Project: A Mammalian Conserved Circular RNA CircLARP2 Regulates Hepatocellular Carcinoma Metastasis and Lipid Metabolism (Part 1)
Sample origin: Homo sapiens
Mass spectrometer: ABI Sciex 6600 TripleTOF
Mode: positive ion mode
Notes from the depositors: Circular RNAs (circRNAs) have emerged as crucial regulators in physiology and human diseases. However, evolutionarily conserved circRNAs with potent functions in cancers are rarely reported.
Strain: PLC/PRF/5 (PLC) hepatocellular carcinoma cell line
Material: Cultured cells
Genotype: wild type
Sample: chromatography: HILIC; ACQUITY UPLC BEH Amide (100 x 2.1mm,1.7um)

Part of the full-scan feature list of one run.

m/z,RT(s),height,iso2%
648.420,159,6.3e3,-
723.537,160,4.5e3,-
510.446,160,2.7e3,-
258.094,161,1.1e4,-
252.091,161,9.0e3,-
110.070,161,7.3e3,-
189.073,161,6.8e3,-
344.141,161,6.1e3,-
622.405,161,4.6e3,-
290.268,161,4.4e3,-
170.091,162,2.0e4,-
596.331,162,1.2e4,-
598.343,162,4.3e3,-
574.345,163,4.1e3,-
572.331,163,1.4e4,-
588.301,163,2.9e3,-
741.528,164,8.9e3,-
454.386,164,6.1e3,-
124.086,164,4.4e3,-
570.315,164,3.2e3,-
236.110,164,2.9e3,-
111.091,164,2.3e3,-
102.127,165,6.5e3,-
548.328,165,6.4e3,-
440.370,165,4.8e3,-
546.315,165,3.6e3,-
536.331,165,3.4e3,-
697.522,165,3.1e3,-
608.387,165,3.0e3,-
233.169,166,2.4e3,-
204.086,167,1.0e4,-
554.282,167,8.9e3,-
267.276,167,7.7e3,-
556.300,167,3.0e3,-
594.372,167,2.8e3,-
413.267,167,2.8e3,-
414.355,167,2.0e4,-
343.293,167,9.2e3,-
138.054,167,7.0e3,-
530.284,167,5.7e3,-
510.318,167,5.0e3,-
262.237,167,4.8e3,-
424.342,167,4.8e3,-
240.231,167,4.7e3,-
312.108,167,3.9e3,-
203.138,167,3.5e3,-
371.079,167,3.0e3,-
113.718,167,2.5e3,-
331.206,167,2.3e3,-
86.070,169,6.7e3,-
508.301,169,5.4e3,-
367.281,169,4.3e3,-
236.112,169,3.7e3,-
397.150,169,3.1e3,-
543.184,169,2.7e3,-
372.076,169,8.2e3,-
497.304,169,5.9e3,-
294.099,170,6.4e3,-
119.035,170,5.2e3,-
464.383,170,3.9e3,-
502.118,170,3.5e3,-
168.066,170,3.4e3,-
263.097,170,2.8e3,-
258.107,170,2.8e3,-
386.324,171,2.2e4,-
398.145,171,1.0e4,-
220.106,171,3.1e3,-
219.055,171,2.3e3,-
262.101,171,1.4e4,-
799.665,171,9.7e3,20
298.095,171,5.2e3,-
783.631,171,4.6e3,-
809.646,171,3.8e3,-
148.039,171,3.6e3,-
797.649,171,3.4e3,-
271.110,171,3.0e3,-
744.590,171,3.0e3,-
171.095,171,2.9e3,-
293.102,171,2.3e3,-
448.352,171,2.3e3,-
333.145,171,2.3e3,-
757.618,172,8.2e3,-
238.105,172,2.5e3,-
678.559,173,1.0e4,-
150.112,173,7.2e3,-
536.403,173,6.4e3,-
145.075,173,5.1e3,-
358.292,173,4.2e3,-
759.623,173,2.9e3,-
370.291,173,1.5e4,-
233.096,173,4.2e3,-
301.151,173,3.1e3,-
275.140,173,2.8e3,-
719.567,174,3.9e3,-
714.554,174,3.9e3,-
432.323,174,3.6e3,-
725.552,175,1.5e4,-
715.572,175,9.9e3,-
152.071,175,7.7e3,-
685.561,175,2.1e4,-
707.584,175,8.6e3,-
741.524,175,6.7e3,-
101.106,175,5.4e3,-
422.337,175,4.9e3,-
121.039,175,3.6e3,-
658.529,175,3.5e3,-
683.543,175,3.2e3,-
699.373,175,2.8e3,-
347.161,176,1.8e4,-
687.542,176,9.6e3,-
715.058,176,6.2e3,-
734.564,176,5.5e3,-
749.541,176,4.6e3,-
673.434,176,4.4e3,-
723.537,176,4.1e3,-
781.555,176,3.5e3,-
408.323,177,1.8e4,-
673.523,177,1.7e4,-
224.076,177,5.3e3,-
761.517,177,4.7e3,98
807.540,177,3.9e3,-
697.522,177,3.9e3,52
673.439,177,3.6e3,-
301.148,177,3.5e3,-
329.148,177,3.5e3,-
657.526,177,3.4e3,-
226.080,177,3.1e3,-
394.302,177,2.5e3,-
661.522,178,1.5e4,14
111.054,178,1.2e4,-
338.340,178,1.1e4,-
170.091,178,9.3e3,-
634.477,178,6.3e3,28
495.361,178,5.2e3,-
294.098,178,5.1e3,-
334.292,178,4.7e3,-
270.110,178,4.4e3,-
603.532,178,3.9e3,-
632.461,178,3.4e3,-
263.092,178,3.0e3,-
439.297,178,2.8e3,-
406.305,178,2.8e3,-
507.360,179,1.4e4,-
608.458,179,1.2e4,-
598.370,179,3.1e3,-
137.045,179,2.8e3,-
606.448,179,1.6e4,-
647.506,179,1.1e4,-
342.261,179,8.3e3,-
542.317,179,4.8e3,-
158.117,179,3.7e3,-
536.363,179,3.6e3,-
319.130,179,3.5e3,-
604.431,179,3.3e3,-
578.412,180,9.3e3,-
206.079,180,8.7e3,-
159.050,180,7.3e3,-
580.426,180,5.9e3,-
576.398,180,4.2e3,-
236.075,180,3.6e3,-
204.121,180,2.7e3,-
188.068,180,2.3e3,-
452.311,181,1.9e4,-
116.045,181,8.3e3,-
555.386,181,4.7e3,-
318.298,181,4.5e3,-
504.343,181,3.8e3,-
316.283,181,3.8e3,-
713.059,181,3.0e3,-
719.569,182,2.2e4,18
166.072,182,1.1e4,-
74.096,182,5.5e3,-
316.306,182,3.7e3,-
261.125,182,3.6e3,-
596.368,182,3.4e3,-
717.552,183,2.3e4,-
719.563,183,2.2e4,18
518.489,183,6.2e3,-
844.609,183,6.1e3,20
520.506,183,1.3e4,-
339.345,183,2.9e3,-
331.205,184,2.1e4,6
196.081,184,1.5e4,-
548.368,184,1.4e4,-
130.064,184,1.3e4,-
538.383,184,6.1e3,-
691.535,184,6.0e3,15
566.449,184,3.5e3,-
239.137,184,2.5e3,-
536.367,185,1.2e4,-
385.270,185,9.6e3,-
626.521,185,4.1e3,-
330.132,185,3.9e3,-
534.352,185,3.1e3,-
492.472,185,3.0e3,-
386.281,185,2.3e3,-
410.263,185,2.3e3,-
464.312,185,2.2e4,-
503.290,185,7.6e3,-
361.273,185,7.1e3,-
